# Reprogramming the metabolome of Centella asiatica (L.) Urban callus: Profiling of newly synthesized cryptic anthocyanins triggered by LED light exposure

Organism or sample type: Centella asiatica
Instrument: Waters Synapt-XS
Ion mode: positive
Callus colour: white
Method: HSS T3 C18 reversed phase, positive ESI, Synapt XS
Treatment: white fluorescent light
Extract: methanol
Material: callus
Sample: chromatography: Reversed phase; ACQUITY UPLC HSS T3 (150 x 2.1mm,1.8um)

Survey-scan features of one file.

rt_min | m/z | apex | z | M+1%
9.65 | 505.161 | 2.4e2 | - | -
9.65 | 525.219 | 2.3e2 | 1 | 29
9.65 | 559.230 | 2.0e2 | - | -
9.65 | 629.241 | 2.6e2 | 1 | 50
9.65 | 590.270 | 2.1e2 | - | -
9.66 | 624.289 | 2.3e2 | - | -
9.66 | 508.219 | 2.2e2 | - | -
9.66 | 224.149 | 4.5e2 | - | -
9.66 | 187.143 | 2.6e2 | - | -
9.66 | 194.135 | 2.4e2 | - | -
9.66 | 273.184 | 2.0e2 | - | -
9.67 | 181.103 | 4.3e2 | - | -
9.67 | 171.165 | 2.7e2 | - | -
9.67 | 429.182 | 2.3e2 | - | -
9.67 | 451.171 | 2.0e2 | - | -
9.68 | 585.198 | 4.2e2 | 2 | 43
9.68 | 429.177 | 2.1e2 | - | -
9.68 | 535.159 | 4.6e2 | - | -
9.68 | 551.151 | 2.8e2 | - | -
9.68 | 747.248 | 2.6e2 | 1 | 37
9.68 | 340.254 | 2.4e2 | - | -
9.68 | 354.201 | 2.0e2 | - | -
9.68 | 479.164 | 2.0e2 | - | -
9.69 | 784.277 | 1.9e2 | 1 | 58
9.69 | 584.696 | 6.1e2 | 1 | 29
9.69 | 661.268 | 2.5e2 | - | -
9.69 | 661.254 | 3.5e2 | 1 | 41
9.69 | 174.144 | 2.1e2 | - | -
9.69 | 354.211 | 2.0e2 | - | -
9.70 | 631.251 | 2.0e2 | - | -
9.70 | 259.223 | 4.3e2 | - | -
9.70 | 626.298 | 2.7e2 | - | -
9.71 | 620.209 | 2.3e2 | - | -
9.72 | 211.115 | 3.6e2 | - | -
9.72 | 481.173 | 3.0e2 | - | -
9.72 | 529.256 | 2.8e2 | - | -
9.72 | 670.286 | 2.2e2 | 1 | 37
9.72 | 280.124 | 2.1e2 | - | -
9.72 | 267.148 | 1.9e2 | - | -
9.72 | 423.132 | 6.8e2 | - | -
9.72 | 181.066 | 4.2e2 | - | -
9.72 | 251.152 | 3.8e2 | - | -
9.72 | 707.267 | 2.4e2 | 1 | 38
9.72 | 707.254 | 2.2e2 | - | -
9.73 | 603.192 | 3.5e2 | - | -
9.73 | 441.137 | 3.3e2 | - | -
9.73 | 620.218 | 2.7e2 | - | -
9.73 | 354.319 | 2.4e2 | - | -
9.74 | 481.168 | 2.6e2 | - | -
9.74 | 187.145 | 2.2e2 | - | -
9.75 | 464.323 | 1.9e2 | - | -
9.76 | 639.292 | 2.7e2 | - | -
9.76 | 409.121 | 2.4e2 | - | -
9.77 | 661.268 | 3.9e2 | - | -
9.77 | 478.307 | 2.1e2 | - | -
9.77 | 353.168 | 4.1e2 | - | -
9.77 | 389.194 | 3.8e2 | - | -
9.77 | 639.277 | 2.9e2 | - | -
9.77 | 437.255 | 3.6e2 | - | -
9.77 | 537.178 | 2.9e2 | - | -
9.78 | 371.177 | 4.3e2 | 1 | 40
9.78 | 341.172 | 3.1e2 | - | -
9.78 | 656.320 | 2.8e2 | 1 | 57
9.78 | 537.158 | 2.7e2 | - | -
9.78 | 662.269 | 2.0e2 | 1 | 32
9.78 | 750.352 | 6.3e2 | 1 | 54
9.78 | 341.169 | 3.8e2 | 1 | 35
9.78 | 568.287 | 3.3e2 | - | -
9.78 | 936.406 | 3.3e2 | - | -
9.78 | 936.435 | 2.7e2 | 1 | 56
9.78 | 200.008 | 2.7e2 | - | -
9.78 | 548.169 | 2.4e2 | 2 | 75
9.78 | 383.200 | 2.0e2 | - | -
9.79 | 219.122 | 3.7e2 | - | -
9.79 | 358.183 | 2.4e2 | - | -
9.79 | 509.132 | 3.8e2 | - | -
9.79 | 690.321 | 3.4e2 | 1 | 66
9.79 | 548.178 | 2.5e2 | - | -
9.80 | 721.359 | 2.2e2 | - | -
9.80 | 722.320 | 1.9e2 | - | -
9.80 | 354.313 | 2.8e2 | - | -
9.80 | 280.120 | 2.4e2 | - | -
9.80 | 365.214 | 2.1e2 | - | -
9.81 | 361.194 | 3.0e2 | - | -
9.81 | 457.199 | 2.6e2 | - | -
9.81 | 750.341 | 2.5e2 | - | -
9.81 | 504.226 | 2.4e2 | - | -
9.82 | 164.058 | 6.0e2 | - | -
9.82 | 361.199 | 2.3e2 | - | -
9.82 | 1222.430 | 2.0e2 | - | -
9.82 | 222.097 | 5.6e2 | - | -
9.82 | 1043.323 | 2.7e2 | 1 | 55
9.82 | 750.356 | 2.5e2 | - | -
9.82 | 1222.376 | 2.3e2 | - | -
9.82 | 464.293 | 2.0e2 | - | -
9.83 | 411.128 | 3.1e2 | 1 | 25
9.83 | 765.242 | 2.4e2 | - | -
9.83 | 1208.411 | 2.9e2 | 1 | 21
9.83 | 625.173 | 5.3e2 | 1 | 41
9.83 | 438.267 | 2.4e2 | - | -
